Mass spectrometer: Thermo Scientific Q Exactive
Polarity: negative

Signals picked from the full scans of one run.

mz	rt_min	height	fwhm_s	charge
235.072	9.00	1.5e5	16	-
218.006	9.00	1.1e5	47	-
72.009	9.00	9.9e4	30	-
141.070	9.00	7.2e4	18	-
221.104	9.00	6.4e4	108	-
105.989	9.02	3.1e5	89	-
148.040	9.02	1.5e5	104	-
299.070	9.02	1.5e5	11	-
319.000	9.02	1.2e5	16	-
89.051	9.02	8.1e4	17	-
250.145	9.02	5.1e4	113	-
376.958	9.02	4.5e4	11	-
211.134	9.02	4.4e4	21	-
232.069	9.04	3.2e5	78	-
429.154	9.04	2.3e5	10	1
142.066	9.04	1.9e5	13	-
407.172	9.04	1.8e5	10	1
204.079	9.04	1.6e5	13	-
288.060	9.04	1.5e5	13	-
158.939	9.04	1.2e5	25	-
99.926	9.04	1.0e5	25	-
241.056	9.04	6.3e4	11	-
134.061	9.04	5.2e4	11	-
258.921	9.04	5.2e4	14	-
159.092	9.04	5.0e4	11	-
148.970	9.04	4.5e4	27	-
442.085	9.04	4.4e4	7	-
128.045	9.04	4.2e4	113	-
118.066	9.07	2.6e5	7	-
239.059	9.07	2.4e5	10	-
340.033	9.07	1.5e5	18	-
487.113	9.07	1.2e5	10	-
398.123	9.07	8.3e4	11	-
168.041	9.07	7.4e4	94	-
425.123	9.07	6.1e4	17	-
346.019	9.07	5.9e4	13	-
91.029	9.07	5.4e4	44	-
215.015	9.07	5.0e4	38	-
100.933	9.07	4.5e4	7	-
130.066	9.07	4.3e4	14	-
332.916	9.07	4.2e4	13	-
247.990	9.07	4.2e4	23	-
196.025	9.07	4.0e4	31	-
390.143	9.09	4.1e5	11	1
106.041	9.09	2.9e5	31	-
322.061	9.09	2.3e5	25	-
312.908	9.09	1.4e5	13	-
202.045	9.09	1.1e5	14	-
117.929	9.09	8.8e4	47	-
320.997	9.09	7.3e4	14	-
314.905	9.09	6.2e4	8	-
284.268	9.09	6.0e4	37	-
209.154	9.09	5.2e4	21	-
252.941	9.09	4.8e4	15	-
160.935	9.09	4.7e4	21	-
284.096	9.09	4.7e4	10	-
171.066	9.09	4.4e4	13	-
153.868	9.09	4.3e4	18	-
171.020	9.09	4.1e4	11	-
447.087	9.09	4.1e4	8	-
261.059	9.09	4.1e4	18	-
378.955	9.09	4.1e4	8	-
159.103	9.09	3.9e4	34	-
194.906	9.11	3.0e5	68	-
200.048	9.11	2.8e5	14	-
202.989	9.11	2.0e5	14	1
72.009	9.11	1.7e5	18	-
356.171	9.11	1.5e5	18	-
214.833	9.11	1.4e5	15	-
115.921	9.11	1.2e5	14	-
448.102	9.11	1.1e5	8	-
334.152	9.11	1.0e5	14	-
221.800	9.11	1.0e5	13	-
445.091	9.11	9.7e4	10	-
348.139	9.11	8.6e4	8	-
427.118	9.11	8.0e4	15	-
409.091	9.11	7.8e4	13	-
412.125	9.11	7.1e4	13	-
229.009	9.11	7.0e4	111	-
338.037	9.11	6.8e4	18	-
367.106	9.11	6.4e4	11	-
577.204	9.11	6.3e4	8	-
126.056	9.11	6.2e4	21	-
450.085	9.11	6.1e4	13	-
185.082	9.11	5.3e4	52	-
123.946	9.11	5.2e4	20	-
172.142	9.11	5.0e4	100	-
157.077	9.11	3.9e4	23	-
281.986	9.11	3.9e4	8	-
119.050	9.14	3.4e5	15	1
118.066	9.14	2.8e5	11	-
302.106	9.14	2.1e5	15	-
330.919	9.14	1.2e5	13	-
306.083	9.14	1.1e5	28	-
391.125	9.14	7.8e4	17	-
223.798	9.14	7.6e4	15	-
163.063	9.14	7.3e4	8	-
112.040	9.14	6.6e4	37	-
411.141	9.14	6.0e4	14	-
327.086	9.14	4.9e4	17	-
327.181	9.14	4.3e4	21	-
532.176	9.14	4.2e4	10	-
298.016	9.14	4.1e4	24	-
220.146	9.14	4.1e4	48	-
124.984	9.16	2.3e5	11	-
165.008	9.16	1.8e5	11	-
158.061	9.16	1.0e5	39	-
147.102	9.16	8.9e4	20	-
145.050	9.16	5.7e4	74	-
164.111	9.16	5.6e4	17	-
183.102	9.16	4.8e4	50	-
116.043	9.16	4.4e4	34	-
323.064	9.16	4.1e4	20	-
101.061	9.18	3.9e5	15	-
95.025	9.18	2.5e5	88	-
249.049	9.18	1.6e5	17	-
164.047	9.18	1.6e5	18	1
146.061	9.18	1.4e5	18	-
164.102	9.18	9.8e4	14	-
385.108	9.18	8.7e4	14	-
162.020	9.18	6.5e4	38	-
192.030	9.18	6.0e4	14	-
225.796	9.18	5.8e4	7	-
159.066	9.18	5.6e4	27	-
342.029	9.18	5.6e4	20	-
433.135	9.18	5.1e4	20	-
331.150	9.18	4.7e4	15	-
316.890	9.18	4.0e4	14	-
450.099	9.18	4.0e4	7	-
92.928	9.21	4.1e5	10	-
204.064	9.21	3.0e5	24	1
262.048	9.21	8.7e4	21	-
209.949	9.21	5.9e4	11	-
123.858	9.21	5.6e4	20	-
403.074	9.21	4.9e4	14	-
130.051	9.21	4.7e4	33	-
117.034	9.21	4.1e4	15	-
248.054	9.23	1.1e5	24	-
262.023	9.23	7.6e4	11	-
210.041	9.23	5.9e4	10	-
187.107	9.23	4.6e4	114	-
105.960	9.23	4.1e4	18	-
124.984	9.25	4.2e5	8	-
189.070	9.25	3.8e5	10	1
267.094	9.25	3.7e5	10	-
204.099	9.25	1.0e5	8	-
256.006	9.25	5.4e4	23	-
216.088	9.25	5.3e4	13	-
216.051	9.25	4.4e4	8	-
105.046	9.25	3.9e4	71	-
105.989	9.28	3.3e5	11	-
201.124	9.28	1.5e5	10	-
71.013	9.28	8.0e4	113	-
238.040	9.28	7.0e4	30	-
123.056	9.28	4.5e4	40	-
332.011	9.28	4.5e4	8	-
156.965	9.28	4.1e4	14	-
88.040	9.30	3.7e5	6	-
140.963	9.30	7.8e4	57	-
207.077	9.30	7.8e4	24	-
190.051	9.30	6.1e4	23	-
240.075	9.30	5.1e4	10	-
286.067	9.32	9.2e4	30	-
364.124	9.32	8.7e4	13	-
280.050	9.32	8.1e4	28	-
318.028	9.35	2.3e5	10	-
459.196	9.35	1.4e5	8	-
334.021	9.35	9.4e4	11	-
405.164	9.35	8.9e4	9	-
336.018	9.35	7.1e4	10	-
361.040	9.35	6.0e4	10	-
165.008	9.35	5.7e4	13	-
444.203	9.35	5.5e4	7	-
344.025	9.35	5.4e4	9	-
219.006	9.35	5.3e4	16	-
282.096	9.35	5.2e4	13	-
437.505	9.35	4.9e4	6	-
241.217	9.35	4.7e4	111	-
328.078	9.35	4.7e4	27	-
512.286	9.35	4.4e4	20	-
141.092	9.35	4.1e4	18	-
303.081	9.37	4.4e5	11	1
445.199	9.37	2.8e5	7	-
240.085	9.37	1.2e5	13	-
244.100	9.37	1.2e5	24	-
388.184	9.37	9.8e4	20	-
346.016	9.37	9.2e4	11	-
219.209	9.37	8.4e4	14	-
162.056	9.37	8.1e4	34	-
298.044	9.37	8.1e4	10	-
122.025	9.37	6.8e4	16	-
165.019	9.37	5.9e4	31	-
385.072	9.37	5.9e4	13	-
145.050	9.37	5.0e4	11	-
392.068	9.37	4.2e4	14	-
134.025	9.37	4.1e4	108	-
300.106	9.39	3.4e5	10	-
248.973	9.39	5.2e4	114	-
143.021	9.39	5.1e4	84	-
358.065	9.39	4.1e4	8	-
